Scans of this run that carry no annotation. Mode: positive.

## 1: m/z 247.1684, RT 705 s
135.0802 4
149.0594 7
149.0959 4
163.1115 6
177.0907 32
191.1063 20
201.1270 6
203.1427 4
229.1582 15
247.1687 100

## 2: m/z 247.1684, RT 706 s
107.0957 13
125.1527 9
135.1262 8
149.1176 15
163.1448 12
177.1035 80
191.1269 99
203.1341 11
219.2051 8
229.1615 100

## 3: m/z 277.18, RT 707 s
149.0539 24
155.1204 61
165.0937 65
191.1197 15
203.0775 13
209.1497 19
221.1290 45
231.2003 21
233.2107 23
259.1855 100

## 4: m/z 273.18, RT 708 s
135.0299 10
149.1523 14
177.1212 8
189.1363 10
203.1571 11
215.2189 7
217.1400 33
229.1923 5
245.2319 11
255.1920 100

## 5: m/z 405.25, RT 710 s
135.0662 1
155.1178 2
169.1333 10
170.1412 46
219.1240 2
220.1079 1
291.1937 13
303.1810 100
321.1917 8
375.2509 58

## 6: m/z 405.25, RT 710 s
155.1420 1
169.1581 4
170.1415 15
303.2074 100
331.2712 1
349.1471 2
375.2485 81
387.2907 5

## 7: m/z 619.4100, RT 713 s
507.4609 1
559.3505 53
560.1262 1
601.7930 10
602.4139 100
603.0950 3
610.8259 2
611.5572 1

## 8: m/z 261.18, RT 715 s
135.1543 10
149.1808 19
177.1141 23
187.1385 12
191.1201 75
203.1472 18
205.1157 20
217.1697 8
233.1420 13
243.1807 100

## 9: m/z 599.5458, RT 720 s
140.1356 6
348.3191 6
374.4042 2
460.4595 68
486.6972 15
487.4929 100
488.4744 2
581.5425 10
582.4570 1

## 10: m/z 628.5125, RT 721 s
140.1070 5
377.3047 3
474.4239 5
489.4483 25
490.4590 3
515.5074 6
516.4683 100
517.4657 11
610.5198 3
611.4957 5

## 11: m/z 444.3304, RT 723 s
121.0644 35
133.0856 54
165.0907 51
177.1117 11
209.1166 27
227.1272 8
233.1895 17
277.2155 31
315.1793 100
427.3039 10

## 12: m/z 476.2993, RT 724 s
173.0527 3
191.0796 100
235.1550 5
309.2080 17
403.2684 4
420.2659 8
441.3798 6
457.4588 3
458.4833 16
459.2812 74

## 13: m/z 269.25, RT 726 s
109.0868 32
123.1082 29
127.0997 33
137.1267 24
149.1404 8
163.1418 12
177.1627 9
191.1568 14
233.2247 100
251.1793 53

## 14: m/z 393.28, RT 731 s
149.0594 9
261.1453 8
281.2076 17
291.1836 4
307.1839 14
308.1943 34
309.2001 100
333.2372 7
337.0226 10
375.2462 70

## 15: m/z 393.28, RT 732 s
281.2178 3
291.2103 3
307.2600 2
308.2345 8
309.2520 13
335.3825 2
337.2215 2
374.2635 6
375.3346 91
376.2929 100

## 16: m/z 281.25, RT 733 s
123.1266 11
151.1497 7
169.0943 9
207.1011 11
221.1696 12
223.1825 15
225.1619 9
235.1863 8
245.2039 32
263.2296 100

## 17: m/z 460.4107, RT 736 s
140.0861 12
209.2444 2
227.2325 2
235.1659 2
321.3172 27
347.3161 7
348.2856 100
349.2734 6
442.3369 3
443.3288 8

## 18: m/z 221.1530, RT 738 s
123.0724 6
133.1050 11
137.1803 11
149.1071 35
151.0759 37
165.0523 64
177.2193 23
179.1270 12
193.2411 8
203.1398 100

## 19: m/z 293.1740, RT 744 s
109.1007 15
149.1469 17
195.1220 9
209.1992 10
219.1715 9
235.1819 9
237.0724 22
247.2467 10
257.2518 13
275.2246 100

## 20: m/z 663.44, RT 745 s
550.4652 3
551.3691 8
602.8123 4
603.4429 69
607.3940 25
633.3251 1
645.7720 9
646.4506 100
655.0986 5

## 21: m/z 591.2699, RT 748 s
235.0839 5
277.1960 5
461.2010 10
462.2296 4
519.1534 14
560.2357 3
573.4368 92
574.4230 90
582.2262 100
582.9117 28

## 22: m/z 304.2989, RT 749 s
91.0538 16
212.2370 26
233.1506 1
234.1544 1
256.2626 1
286.2159 1
304.2993 100

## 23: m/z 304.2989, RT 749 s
212.2463 100
220.0880 7
233.1808 9
234.2086 15
244.1514 15
247.3015 7
248.2391 13
276.2676 11
286.2579 91
287.2273 40

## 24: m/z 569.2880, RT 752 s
135.0345 51
173.1489 10
265.1188 29
283.1675 12
285.1316 91
325.1640 100
327.1607 40
497.0894 11
560.1808 90
560.8665 23

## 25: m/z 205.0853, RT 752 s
107.0618 2
121.1636 7
135.0384 30
147.0983 2
149.0558 100
159.1405 3
187.1782 10
188.1123 2

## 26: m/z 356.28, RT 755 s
227.1180 100
234.1192 4
287.0199 1
288.2350 2
300.2263 4
310.2975 4
311.2774 2
320.2360 6
337.6901 3
339.2518 71

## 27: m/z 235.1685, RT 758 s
137.0595 5
151.0750 16
161.0958 6
165.0907 22
175.1113 4
179.1063 10
193.1219 4
207.1739 4
217.1584 7
235.1687 100

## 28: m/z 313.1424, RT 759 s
91.0866 27
135.0495 27
149.0234 34
191.1108 73
205.0085 100
238.9930 17
257.2364 9
284.3030 19
285.3503 12
295.1776 27

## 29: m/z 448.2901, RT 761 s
290.1865 2
308.2831 3
342.2500 2
389.3696 2
390.2623 100
403.2201 3
429.5014 2
430.3743 13
431.3077 9
439.7594 17

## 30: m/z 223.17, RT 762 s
135.1723 4
139.1008 9
147.1083 5
149.0725 14
163.1017 7
165.1328 15
167.1352 10
177.2022 10
187.2072 6
205.2153 100

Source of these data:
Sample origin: Homo sapiens
MS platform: LTQ Orbitrap Velos
Extract: MPLEx chloroform phase (lipids)
Material: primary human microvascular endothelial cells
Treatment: mock infection
Method: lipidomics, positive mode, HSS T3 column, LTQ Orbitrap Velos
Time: 24 h
Dataset: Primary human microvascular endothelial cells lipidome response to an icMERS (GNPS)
